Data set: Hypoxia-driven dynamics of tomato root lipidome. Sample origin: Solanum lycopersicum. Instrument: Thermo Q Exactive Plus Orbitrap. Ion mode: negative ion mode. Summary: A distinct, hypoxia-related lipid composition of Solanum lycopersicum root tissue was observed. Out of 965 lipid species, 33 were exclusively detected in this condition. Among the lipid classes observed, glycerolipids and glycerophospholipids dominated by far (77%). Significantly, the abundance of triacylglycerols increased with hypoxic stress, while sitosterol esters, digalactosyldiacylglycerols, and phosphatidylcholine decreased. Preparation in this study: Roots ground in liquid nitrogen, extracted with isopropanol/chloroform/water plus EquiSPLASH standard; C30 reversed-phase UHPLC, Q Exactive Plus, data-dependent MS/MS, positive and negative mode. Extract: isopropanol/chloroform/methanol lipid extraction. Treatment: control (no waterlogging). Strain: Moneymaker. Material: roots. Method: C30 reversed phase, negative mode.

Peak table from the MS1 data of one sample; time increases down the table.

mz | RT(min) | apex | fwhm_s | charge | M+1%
113.0231 | 27.16 | 2.3e5 | 24 | - | -
112.9801 | 27.21 | 1.7e5 | 11 | - | -
239.0595 | 27.23 | 1.4e5 | 6 | - | -
955.7614 | 27.26 | 4.0e5 | 6 | 1 | 60
146.9649 | 27.29 | 1.4e5 | 10 | - | -
348.8859 | 27.29 | 7.6e4 | 14 | - | -
241.8564 | 27.31 | 1.5e5 | 21 | - | -
384.9356 | 27.31 | 8.6e4 | 11 | - | -
192.8559 | 27.31 | 6.7e4 | 24 | - | -
711.6667 | 27.33 | 2.7e5 | 7 | 1 | 42
243.8535 | 27.33 | 9.7e4 | 22 | - | -
234.9238 | 27.33 | 9.5e4 | 22 | - | -
329.9017 | 27.33 | 6.7e4 | 29 | - | -
112.9801 | 27.34 | 2.2e5 | 17 | - | -
113.0221 | 27.39 | 1.4e5 | 10 | - | -
158.9898 | 27.41 | 7.7e4 | 163 | - | -
943.7615 | 27.43 | 4.3e5 | 5 | 1 | 70
957.7769 | 27.47 | 4.0e5 | 6 | 1 | 60
112.9455 | 27.50 | 1.9e5 | 13 | - | -
239.0595 | 27.60 | 1.1e5 | 17 | - | -
313.0787 | 27.60 | 8.9e4 | 13 | - | -
112.9801 | 27.63 | 2.2e5 | 18 | - | -
113.0221 | 27.63 | 1.9e5 | 7 | - | -
134.9205 | 27.70 | 6.4e4 | 16 | - | -
983.7923 | 27.72 | 1.7e5 | 9 | 1 | 69
281.8983 | 27.72 | 9.1e4 | 9 | - | -
145.0859 | 27.72 | 6.7e4 | 934 | - | -
971.7925 | 27.80 | 5.3e5 | 5 | 1 | 65
113.0233 | 27.80 | 2.6e5 | 7 | - | -
113.0220 | 27.84 | 1.5e5 | 11 | - | -
134.9206 | 27.84 | 7.7e4 | 15 | - | -
739.6979 | 27.90 | 1.8e5 | 7 | 1 | 59
114.9327 | 27.92 | 2.6e5 | 47 | - | -
117.9177 | 27.92 | 1.9e5 | 148 | - | -
226.9630 | 27.92 | 9.8e4 | 180 | - | -
302.9539 | 27.92 | 9.0e4 | 90 | - | -
118.9228 | 27.95 | 3.6e5 | 67 | - | -
112.9802 | 27.95 | 2.1e5 | 27 | - | -
997.8081 | 28.00 | 1.3e5 | 6 | 1 | 79
112.9444 | 28.03 | 1.3e5 | 14 | - | -
971.7924 | 28.03 | 8.4e4 | 8 | - | -
985.8080 | 28.07 | 1.1e5 | 9 | 1 | 71
112.9454 | 28.13 | 2.0e5 | 36 | - | -
753.7135 | 28.15 | 2.5e5 | 7 | 1 | 60
112.9803 | 28.17 | 2.1e5 | 19 | - | -
100.9245 | 28.17 | 1.9e5 | 176 | - | -
188.8870 | 28.22 | 8.3e4 | 28 | - | -
251.8852 | 28.22 | 6.8e4 | 88 | - | -
293.0492 | 28.24 | 1.1e5 | 12 | - | -
264.9345 | 28.24 | 7.1e4 | 46 | - | -
243.9529 | 28.27 | 2.4e5 | 55 | - | -
154.9726 | 28.27 | 2.3e5 | 118 | - | -
281.8981 | 28.27 | 9.6e4 | 58 | - | -
196.8782 | 28.27 | 7.4e4 | 63 | - | -
292.9561 | 28.27 | 7.1e4 | 29 | - | -
278.9040 | 28.27 | 6.9e4 | 78 | - | -
317.0059 | 28.30 | 2.3e5 | 141 | - | -
999.8240 | 28.35 | 7.1e4 | 5 | - | -
250.8471 | 28.35 | 7.1e4 | 142 | - | -
113.0227 | 28.38 | 2.3e5 | 18 | - | -
767.7294 | 28.38 | 7.7e4 | 6 | - | -
210.9159 | 28.42 | 2.3e5 | 146 | - | -
112.9803 | 28.42 | 2.0e5 | 28 | - | -
270.8701 | 28.44 | 7.2e4 | 114 | - | -
340.9403 | 28.44 | 6.6e4 | 73 | 1 | 28
112.9462 | 28.49 | 1.7e5 | 7 | - | -
213.9102 | 28.54 | 4.6e5 | 146 | 1 | 13
146.9206 | 28.54 | 1.2e5 | 89 | - | -
228.9055 | 28.56 | 4.7e5 | 187 | - | -
397.8889 | 28.56 | 1.1e5 | 145 | - | -
112.9451 | 28.59 | 2.2e5 | 11 | - | -
134.9205 | 28.64 | 7.5e4 | 30 | - | -
168.8353 | 28.67 | 1.3e5 | 118 | - | -
144.0267 | 28.67 | 1.2e5 | 45 | - | -
241.8563 | 28.70 | 3.5e5 | 126 | - | -
243.8534 | 28.70 | 2.4e5 | 107 | - | -
190.8586 | 28.70 | 2.4e5 | 132 | - | -
165.8364 | 28.70 | 2.2e5 | 21 | - | -
170.8323 | 28.70 | 1.9e5 | 123 | - | -
112.9462 | 28.72 | 1.6e5 | 8 | - | -
195.0244 | 28.72 | 1.5e5 | 122 | - | -
214.9088 | 28.72 | 1.4e5 | 140 | - | -
246.8524 | 28.75 | 1.0e5 | 112 | - | -
346.8916 | 28.75 | 6.4e4 | 97 | - | -
113.0228 | 28.78 | 2.3e5 | 14 | - | -
248.8493 | 28.78 | 1.5e5 | 140 | - | -
795.7604 | 28.80 | 2.7e5 | 6 | 1 | 63
163.8393 | 28.80 | 2.2e5 | 128 | - | -
236.9208 | 28.80 | 8.8e4 | 18 | - | -
249.9637 | 28.83 | 2.7e5 | 135 | - | -
146.9648 | 28.83 | 2.4e5 | 34 | - | -
192.8558 | 28.83 | 1.7e5 | 135 | - | -
172.8292 | 28.83 | 9.5e4 | 84 | - | -
296.8931 | 28.83 | 8.5e4 | 90 | - | -
129.9745 | 28.83 | 7.5e4 | 19 | - | -
167.8333 | 28.83 | 6.7e4 | 17 | - | -
234.9237 | 28.86 | 1.9e5 | 116 | - | -
112.9448 | 28.93 | 1.9e5 | 11 | - | -
112.9801 | 28.98 | 2.3e5 | 36 | - | -
113.0232 | 29.01 | 2.2e5 | 20 | - | -
348.8858 | 29.04 | 1.7e5 | 93 | 1 | 16
112.9463 | 29.04 | 1.6e5 | 11 | - | -
112.9804 | 29.09 | 2.0e5 | 28 | - | -
321.8698 | 29.09 | 1.1e5 | 109 | - | -
217.8778 | 29.17 | 7.1e4 | 141 | - | -
823.7914 | 29.19 | 1.3e5 | 6 | - | -
319.8728 | 29.22 | 3.3e5 | 150 | - | -
112.9462 | 29.22 | 1.8e5 | 11 | - | -
268.8757 | 29.22 | 1.5e5 | 127 | - | -
335.8561 | 29.27 | 1.1e5 | 158 | - | -
455.8477 | 29.27 | 8.6e4 | 99 | - | -
336.8557 | 29.29 | 2.2e5 | 171 | - | -
112.9808 | 29.29 | 1.8e5 | 9 | - | -
112.9448 | 29.40 | 1.8e5 | 32 | - | -
135.8936 | 29.45 | 1.6e5 | 169 | - | -
112.9803 | 29.48 | 2.1e5 | 32 | - | -
334.8548 | 29.48 | 1.6e5 | 159 | - | -
113.0226 | 29.50 | 2.2e5 | 16 | - | -
338.8577 | 29.51 | 1.0e5 | 141 | - | -
332.8549 | 29.51 | 8.8e4 | 148 | - | -
112.9805 | 29.57 | 1.8e5 | 19 | - | -
113.0233 | 29.64 | 2.1e5 | 17 | - | -
136.8904 | 29.67 | 3.5e5 | 193 | - | -
433.3688 | 29.69 | 7.0e4 | 215 | - | -
330.8570 | 29.72 | 1.3e5 | 156 | - | -
286.8654 | 29.74 | 1.8e5 | 509 | - | -
333.8560 | 29.74 | 1.6e5 | 83 | - | -
112.9454 | 29.89 | 1.9e5 | 25 | - | -
112.9801 | 29.94 | 2.1e5 | 50 | - | -
113.0227 | 30.02 | 2.3e5 | 18 | - | -
138.0185 | 30.02 | 1.8e5 | 878 | 1 | 9
150.8885 | 30.05 | 1.1e5 | 111 | - | -
139.0059 | 30.07 | 6.6e4 | 624 | - | -
165.0183 | 30.11 | 8.1e4 | 274 | - | -
121.0282 | 30.13 | 1.6e5 | 663 | - | -
211.8502 | 30.30 | 2.8e5 | 167 | - | -
112.9461 | 30.30 | 1.8e5 | 13 | - | -
213.8466 | 30.30 | 1.1e5 | 151 | - | -
179.8594 | 30.30 | 7.8e4 | 124 | - | -
119.1064 | 30.33 | 9.2e4 | 660 | - | -
122.0233 | 30.33 | 7.0e4 | 542 | - | -
113.0231 | 30.38 | 2.3e5 | 27 | - | -
216.8481 | 30.45 | 1.2e5 | 146 | - | -
182.8560 | 30.45 | 6.5e4 | 124 | - | -
211.8457 | 30.47 | 1.1e5 | 37 | - | -
206.8502 | 30.49 | 5.3e5 | 167 | - | -
208.8482 | 30.49 | 4.2e5 | 153 | - | -
214.8510 | 30.49 | 3.5e5 | 162 | - | -
214.8459 | 30.49 | 2.8e5 | 144 | - | -
178.8582 | 30.49 | 1.3e5 | 115 | - | -
177.8592 | 30.49 | 1.3e5 | 154 | - | -
179.8396 | 30.49 | 1.0e5 | 97 | - | -
182.8606 | 30.49 | 8.0e4 | 121 | - | -
212.8454 | 30.52 | 1.1e5 | 30 | - | -
181.8367 | 30.54 | 1.1e5 | 88 | - | -
112.9803 | 30.57 | 2.4e5 | 44 | - | -
174.8601 | 30.57 | 1.2e5 | 132 | - | -
176.8582 | 30.57 | 9.0e4 | 145 | - | -
367.9065 | 30.57 | 8.5e4 | 210 | - | -
175.9804 | 30.60 | 8.9e4 | 145 | - | -
113.0227 | 30.66 | 2.3e5 | 4 | - | -
180.8587 | 30.66 | 1.9e5 | 151 | - | -
319.8172 | 30.68 | 9.6e4 | 141 | - | -
170.9433 | 30.74 | 1.1e5 | 544 | - | -
193.8149 | 30.80 | 6.5e4 | 79 | - | -
201.8015 | 30.90 | 1.3e5 | 99 | - | -
299.9192 | 30.91 | 2.1e5 | 278 | - | -
137.0344 | 30.95 | 7.2e4 | 632 | - | -
112.9802 | 31.00 | 2.2e5 | 25 | - | -
113.0229 | 31.07 | 2.5e5 | 11 | - | -
321.8142 | 31.07 | 1.0e5 | 118 | - | -
112.9465 | 31.12 | 1.5e5 | 12 | - | -
273.8273 | 31.17 | 1.3e5 | 126 | - | -
112.9804 | 31.18 | 2.4e5 | 38 | - | -
113.0223 | 31.25 | 2.0e5 | 7 | - | -
292.8679 | 31.27 | 2.0e5 | 466 | - | -
212.8455 | 31.27 | 7.3e4 | 13 | - | -
258.8757 | 31.29 | 6.9e4 | 336 | - | -
113.0229 | 31.32 | 2.4e5 | 15 | - | -
103.0386 | 31.34 | 1.8e5 | 454 | - | -
112.9450 | 31.40 | 2.1e5 | 22 | - | -
288.8650 | 31.55 | 3.2e5 | 538 | - | -
275.8242 | 31.55 | 1.3e5 | 149 | - | -
212.8454 | 31.55 | 7.0e4 | 22 | - | -
113.0236 | 31.57 | 2.3e5 | 11 | - | -
112.9802 | 31.62 | 2.4e5 | 32 | - | -
290.8658 | 31.71 | 4.8e5 | 506 | - | -
284.8671 | 31.71 | 2.8e5 | 595 | - | -
112.9454 | 31.71 | 2.3e5 | 26 | - | -
289.8664 | 31.71 | 2.0e5 | 432 | - | -
287.8662 | 31.73 | 3.2e5 | 497 | - | -
232.9864 | 31.78 | 1.4e5 | 278 | - | -
113.0229 | 31.90 | 2.5e5 | 9 | - | -
112.9455 | 31.98 | 2.3e5 | 9 | - | -
285.0317 | 31.98 | 7.0e4 | 444 | - | -
112.9808 | 32.03 | 2.1e5 | 7 | - | -
113.0230 | 32.13 | 2.7e5 | 21 | - | -
100.9447 | 32.16 | 1.4e5 | 316 | - | -
112.9803 | 32.19 | 2.5e5 | 35 | - | -
113.0217 | 32.19 | 8.9e4 | 6 | - | -
